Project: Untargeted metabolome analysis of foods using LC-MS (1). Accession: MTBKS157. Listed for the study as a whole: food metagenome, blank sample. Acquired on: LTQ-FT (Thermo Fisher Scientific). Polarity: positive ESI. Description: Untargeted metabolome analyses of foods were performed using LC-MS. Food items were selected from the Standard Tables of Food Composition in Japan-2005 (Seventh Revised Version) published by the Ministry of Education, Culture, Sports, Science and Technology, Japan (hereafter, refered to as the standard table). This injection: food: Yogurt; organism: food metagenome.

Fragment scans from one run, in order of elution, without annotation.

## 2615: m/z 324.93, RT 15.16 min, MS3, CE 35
• 145.021;999
• 218.048;854
• 252.834;654
• 289.172;454
• 297.126;895

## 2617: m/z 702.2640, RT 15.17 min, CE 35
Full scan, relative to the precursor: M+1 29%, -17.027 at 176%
• 381.216;478
• 423.859;357
• 509.695;256
• 613.696;328
• 656.052;999
• 666.510;843
• 693.307;457

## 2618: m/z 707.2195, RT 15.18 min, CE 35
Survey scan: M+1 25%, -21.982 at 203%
• 365.138;999

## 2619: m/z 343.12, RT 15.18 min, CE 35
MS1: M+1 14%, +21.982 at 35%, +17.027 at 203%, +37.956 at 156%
• 162.830;60
• 324.891;999
• 326.935;53

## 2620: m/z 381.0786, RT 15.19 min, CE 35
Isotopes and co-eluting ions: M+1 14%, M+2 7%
• 127.060;52
• 233.818;46
• 262.067;89
• 291.820;195
• 340.200;150
• 373.251;999

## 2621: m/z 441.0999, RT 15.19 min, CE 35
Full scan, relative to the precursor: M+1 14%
• 182.947;33
• 270.219;142
• 285.159;83
• 286.810;35
• 309.952;84
• 325.217;305
• 335.009;144
• 342.777;999
• 344.876;141
• 352.880;143
• 380.918;135
• 385.918;175
• 395.089;645
• 423.693;144

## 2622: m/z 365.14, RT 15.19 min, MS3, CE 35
• 202.923;75
• 291.960;42
• 305.184;777
• 329.280;44
• 347.130;999

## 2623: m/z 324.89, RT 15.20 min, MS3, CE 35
• 93.995;91
• 162.778;359
• 216.860;223
• 260.279;999
• 263.182;322

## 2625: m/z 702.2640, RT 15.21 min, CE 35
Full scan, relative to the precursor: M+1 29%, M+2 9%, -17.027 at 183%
• 321.387;513
• 463.288;604
• 622.739;464
• 671.642;999

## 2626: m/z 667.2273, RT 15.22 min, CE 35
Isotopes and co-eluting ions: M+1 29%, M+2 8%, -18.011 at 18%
• 343.023;779
• 450.787;199
• 486.871;897
• 648.956;999

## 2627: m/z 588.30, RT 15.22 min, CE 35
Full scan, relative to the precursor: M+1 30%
• 285.046;43
• 356.213;55
• 366.279;50
• 374.074;37
• 384.190;450
• 402.126;999
• 544.114;103
• 570.240;31

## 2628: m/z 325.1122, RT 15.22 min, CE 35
• 162.933;79
• 268.240;630
• 269.316;999
• 271.146;51
• 289.048;34
• 307.103;31
